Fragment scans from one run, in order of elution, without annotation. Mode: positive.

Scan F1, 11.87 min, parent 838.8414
227.0616|100;
567.1636|78;
431.1234|58;
703.2084|57;
635.1828|43;
363.1024|34;
499.1401|21;
771.2269|14;
568.1642|10;
295.0823|9;
159.0393|9;
433.1306|8;
636.1834|8;
229.0667|7;
587.8338|7;
704.2043|6;
235.2431|6;
432.1316|5;
569.1732|5;
837.2446|5;
720.1973|5;
585.7269|5;
259.1838|4;
549.7488|4;
637.2039|4;
706.1884|4;
809.1207|4;
834.5164|4;
99.1301|4;
688.9844|4;
613.8007|4

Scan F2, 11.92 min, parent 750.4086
709.3738|100;
710.3771|65;
711.3795|58;
226.9478|26;
746.8480|17;
430.9185|16;
495.5961|16;
712.3917|15;
713.3950|15;
746.6054|13;
466.5263|13;
747.8533|12;
272.0061|11;
362.9391|11;
239.2406|11;
409.0916|10;
746.9282|10;
228.1451|10;
607.2963|10;
702.8848|10;
711.5522|10;
748.8498|10;
692.9734|9;
294.9356|9;
546.0634|9;
657.4925|9;
732.7717|9;
379.2784|8;
446.8683|8;
748.3540|8;
455.3566|8;
465.4178|8;
558.8154|8;
655.3100|8;
681.4324|8;
739.4243|8

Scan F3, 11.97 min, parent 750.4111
709.5560|100;
711.5557|61;
710.5615|56;
712.5594|23;
713.5603|8;
695.5139|5;
227.0098|4

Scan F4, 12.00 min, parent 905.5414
227.0606|100;
635.1888|49;
703.2023|40;
771.2299|34;
431.1246|32;
363.1056|27;
904.0023|27;
567.1667|21;
499.1428|19;
159.0405|16;
627.5357|16;
628.5336|13;
636.1968|11;
839.2570|11;
902.1437|11;
421.0893|11;
772.2303|11;
608.5610|10;
569.4886|9;
626.5361|9;
629.5314|9;
295.0801|8;
626.5709|8;
575.5551|8;
448.4916|7;
808.6198|7;
567.4775|7;
567.5054|7;
903.2229|7;
538.5128|7;
592.5612|7;
548.3028|6;
886.9921|6;
547.5013|6;
729.1743|6;
901.1926|6

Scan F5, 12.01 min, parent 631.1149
227.0621|100;
159.0432|56;
363.1047|46;
431.1245|38;
235.2455|24;
499.1449|23;
304.3798|14;
175.2012|10;
378.4231|9;
473.3515|9;
351.0458|8;
295.0760|8;
320.0781|8;
347.4225|8;
563.7987|8;
432.1248|7;
180.1661|7;
557.1298|7;
618.5980|7;
194.2155|7;
249.1150|7;
628.7801|7;
551.2716|7;
625.1163|7;
293.0976|7;
468.2673|7;
353.0217|6;
497.1714|6;
504.7999|6;
223.2386|6;
275.2956|6;
567.1732|6;
628.9437|6

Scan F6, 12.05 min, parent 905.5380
226.9520|100;
362.9253|48;
905.5469|39;
430.9178|35;
294.9386|32;
158.9637|32;
634.8766|29;
567.2198|27;
770.8468|24;
498.8998|24;
566.8845|23;
538.2646|19;
903.5504|19;
635.8795|19;
703.8596|18;
629.2358|17;
627.2302|17;
702.8727|16;
227.9543|16;
569.2155|15;
626.2267|14;
821.6190|13;
838.8552|13;
703.0107|12;
363.9274|11;
771.8534|11;
565.2405|11;
364.0791|10;
606.2714|10;
901.6290|10;
574.2385|9;
625.3645|9;
371.1080|9;
715.3177|9;
766.8200|9;
610.2811|9

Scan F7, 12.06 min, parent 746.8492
709.3810|100;
710.3868|31;
711.3798|11

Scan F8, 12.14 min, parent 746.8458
709.3801|100;
710.3834|31;
711.3785|14;
693.3476|5

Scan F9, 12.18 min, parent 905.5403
226.9506|100;
905.5289|38;
770.8474|35;
634.8713|32;
362.9239|30;
158.9653|29;
903.5613|26;
566.8862|25;
702.8620|24;
430.9131|20;
627.2330|20;
567.2126|18;
663.2745|14;
628.2249|14;
626.2217|13;
569.2009|12;
629.2260|12;
540.2678|11;
294.9372|10;
623.2928|10;
630.2399|10;
430.9507|9;
499.9007|9;
903.7252|9;
664.3008|9;
577.2429|8;
902.5172|8;
286.9454|8;
646.3051|7;
651.5882|7;
538.2539|7;
549.2433|7;
595.1858|7;
625.2648|7;
535.2448|7;
578.2406|7

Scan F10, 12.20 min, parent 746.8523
709.3799|100;
710.3808|38;
711.3828|13;
746.8508|8;
744.8198|6;
694.3511|5;
693.3475|4

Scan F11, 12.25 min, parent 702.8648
227.0073|100;
431.0215|66;
159.0034|62;
363.0160|25;
499.0244|20;
567.0282|18;
295.0138|9;
568.0375|8;
433.0203|7;
401.3211|7;
106.9734|6;
345.2496|6;
353.1838|6;
702.8588|6;
166.1061|6;
301.1516|5;
376.3216|5;
432.0310|5;
513.4229|5;
228.0118|5;
345.1571|5;
364.0291|5;
439.2966|5;
440.4029|5;
160.0110|5;
429.9059|5;
466.7562|5;
279.2632|5;
700.7136|5;
226.9447|5;
473.2379|5;
641.7126|5;
170.1167|4;
366.9853|4;
433.4005|4;
699.8181|4

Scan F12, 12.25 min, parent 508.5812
241.1863|100;
506.7037|98;
441.4108|96;
317.7371|94;
242.9826|92;
465.6731|90;
471.3734|90;
505.5824|87;
381.3932|85;
442.4019|85;
382.3890|81;
439.0713|81;
256.3214|77;
456.9515|75;
227.0071|65;
505.6691|62

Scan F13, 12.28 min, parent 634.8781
363.0167|100;
227.0090|94;
431.0250|64;
159.0016|46;
499.0324|30;
567.0340|16;
364.0180|13;
235.1975|11;
634.8873|9;
90.9987|8;
432.0248|8;
295.0089|8;
435.0446|8;
431.0970|7;
160.0078|7;
465.0779|7;
243.1573|7;
365.0079|7;
510.6899|7;
159.1240|7;
621.0981|7;
632.7549|7;
229.0103|7;
589.6192|7;
211.2207|6;
264.3307|6;
437.2687|6;
227.0745|6;
316.3064|6;
228.0144|6;
462.4716|6;
565.6426|6;
619.8043|6;
433.0273|6;
632.6162|6

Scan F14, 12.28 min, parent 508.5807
506.5112|100;
305.1139|98;
239.9923|87;
505.4302|85;
227.0101|83;
228.0233|77;
309.0381|72;
441.4327|72;
504.9355|72;
363.0088|70;
366.9942|68;
442.4077|68;
489.0802|68;
450.9774|66;
506.6867|59

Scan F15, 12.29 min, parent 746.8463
709.5555|100;
710.5631|30;
693.5129|18;
227.0066|15;
710.6225|8;
711.5489|7;
745.0219|7;
744.8704|6;
327.1817|6;
546.0873|6;
653.4802|6;
711.4983|6;
744.7659|6;
561.3286|6;
710.4251|6;
316.1365|6;
381.4063|6;
466.6648|6;
159.0005|5;
203.1129|5;
390.3645|5;
201.0008|5;
522.7536|5;
677.9175|5;
616.0138|5;
640.8630|5;
613.6495|5;
715.4509|5;
175.9959|5;
448.5247|5;
449.4653|5;
473.0225|5;
522.3668|5;
535.4317|5;
251.1400|4;
395.9969|4

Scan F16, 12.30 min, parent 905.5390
226.9514|100;
702.8646|40;
362.9277|39;
905.5345|28;
634.8801|27;
430.9182|25;
770.8548|24;
903.5765|24;
566.8965|19;
567.2138|16;
627.2300|12;
294.9383|12;
538.2625|12;
158.9630|11;
626.2501|11;
498.9043|10;
625.2641|9;
569.2155|9;
630.2477|9;
431.9102|9;
521.2668|9;
771.8640|8;
568.2408|8;
567.8958|8;
838.8480|7;
272.1297|7;
631.2450|7;
629.2388|7;
359.0688|7;
363.9352|7;
466.5368|7;
473.7930|7;
839.8264|7;
565.2476|6;
426.0250|6;
283.2633|6

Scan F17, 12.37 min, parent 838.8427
226.9495|100;
430.9129|50;
702.8627|39;
566.8876|39;
498.8981|23;
362.9253|20;
294.9380|19;
158.9622|18;
770.8547|16;
585.4377|11;
634.8790|11;
567.8879|10;
568.8885|8;
175.1201|8;
838.8351|7;
291.1928|6;
406.9060|5;
703.8873|5;
363.9299|5;
430.6532|5;
362.2044|5;
510.8267|5;
253.8816|5;
836.6601|5;
228.9612|5;
188.9175|5;
564.9032|5;
719.8474|5;
437.1830|5;
556.5425|5;
216.9238|5;
577.7764|5;
771.6478|5;
158.0912|5;
179.1145|5;
181.1720|5

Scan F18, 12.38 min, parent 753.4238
685.4329|100;
686.4357|55;
709.3800|41;
711.3760|33;
753.4161|16;
710.3829|16;
751.4974|14;
687.4426|13;
712.3802|10;
94.0674|9;
685.5351|9;
226.9553|6;
566.9030|5;
521.2208|5;
424.2791|5;
163.1485|5;
688.4481|5;
751.5724|5;
342.2337|4;
425.3662|4;
324.8745|4;
204.1321|4;
439.2078|4;
582.8539|4

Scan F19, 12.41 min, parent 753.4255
685.4329|100;
686.4360|43;
709.3809|18;
710.3833|18;
687.4356|15;
711.3782|15;
712.3749|9;
226.9521|6;
158.9608|6;
498.9022|5;
714.4432|5;
726.4459|5;
688.4507|5;
655.3229|4;
749.4916|4

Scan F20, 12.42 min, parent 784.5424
122.0964|100;
685.4366|55;
123.0919|55;
686.4397|35;
226.9530|24;
124.0866|23;
784.5325|13;
663.4537|12;
666.2717|11;
651.8589|11;
378.9003|11;
379.9237|11;
430.9153|11;
583.8815|10;
118.0906|10;
452.3057|10;
515.8903|9;
282.1646|9;
648.6249|9;
566.8789|9;
313.0280|9;
552.3356|8;
249.1471|8;
763.7239|8;
158.9605|8;
107.0667|8;
703.8748|8;
647.8546|8;
650.8317|8;
704.8625|8;
781.6711|8;
781.4764|7;
118.1220|7;
119.1223|7;
127.1247|7;
226.8342|7

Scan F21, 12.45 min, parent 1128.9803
466.5350|100;
467.5382|42;
226.9523|17;
1128.9865|15;
242.9197|13;
430.9064|12;
681.5201|8;
362.9303|7;
1066.2867|7;
817.3506|7;
786.8903|6;
498.8930|6;
566.8820|6;
583.8940|6;
311.9267|6;
505.9592|6;
531.8360|6;
174.9369|6;
287.1250|6;
449.1505|6;
760.8409|6;
567.9128|5;
652.5812|5;
1057.7704|5;
925.8383|5;
991.8342|5;
466.1211|5;
1124.9821|5;
626.1414|5;
908.5991|5;
957.2895|5;
975.2870|5;
385.8991|5;
603.4547|5;
608.8660|5;
727.0552|5

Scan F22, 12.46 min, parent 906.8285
226.9506|100;
634.8732|45;
362.9259|38;
702.8734|25;
158.9643|23;
566.8900|19;
627.2347|17;
770.8558|17;
903.5739|15;
581.2868|13;
430.9155|13;
566.2331|11;
294.9398|11;
227.9568|11;
635.8838|10;
904.5692|10;
903.6944|9;
567.2139|9;
625.2655|9;
569.2197|9;
842.6908|8;
628.2449|8;
503.2437|8;
772.8657|8;
498.9009|8;
904.6280|8;
593.2726|8;
629.2322|7;
433.7879|6;
517.3956|6;
575.2705|6;
432.9219|6;
459.2126|6;
539.2805|6;
704.9294|6;
362.9757|6

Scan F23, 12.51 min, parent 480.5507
480.5507|100;
477.2629|7;
242.2846|6;
478.4976|6;
226.9509|4;
158.9590|4;
276.8750|4;
415.0503|4;
406.7835|4;
468.9148|4;
440.9677|4;
441.2995|4;
107.9644|4;
478.5407|4;
184.8941|3;
255.2737|3;
477.5227|3;
477.4916|3;
436.4779|3;
343.9865|3;
478.3904|3;
475.2067|3;
106.9493|3;
406.8919|3;
430.9072|3;
435.3767|3;
464.5242|3;
413.2615|2

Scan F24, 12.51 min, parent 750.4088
709.3813|100;
711.3777|39;
710.3889|38;
226.9519|24;
747.8550|22;
712.3918|20;
746.8485|18;
158.9668|17;
362.9419|12;
685.4412|12;
747.6528|11;
687.4523|11;
498.0625|10;
566.8992|10;
693.3711|10;
686.4374|10;
242.9573|9;
447.9161|9;
296.9925|9;
748.7795|9;
240.1301|8;
748.8802|8;
653.3265|8;
413.0213|8;
241.1551|7;
317.0636|7;
326.8701|7;
424.2360|7;
597.6092|7;
747.5842|7;
345.1651|7;
748.4964|7;
430.9124|7;
466.5227|7;
475.9315|7;
644.3362|7

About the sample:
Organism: Cyanobacteria
Mass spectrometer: maXis
Preparation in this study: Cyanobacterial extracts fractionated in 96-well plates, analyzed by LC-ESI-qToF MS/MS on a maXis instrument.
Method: LC-ESI-qToF MS/MS, maXis
Title: Cyanobacteria
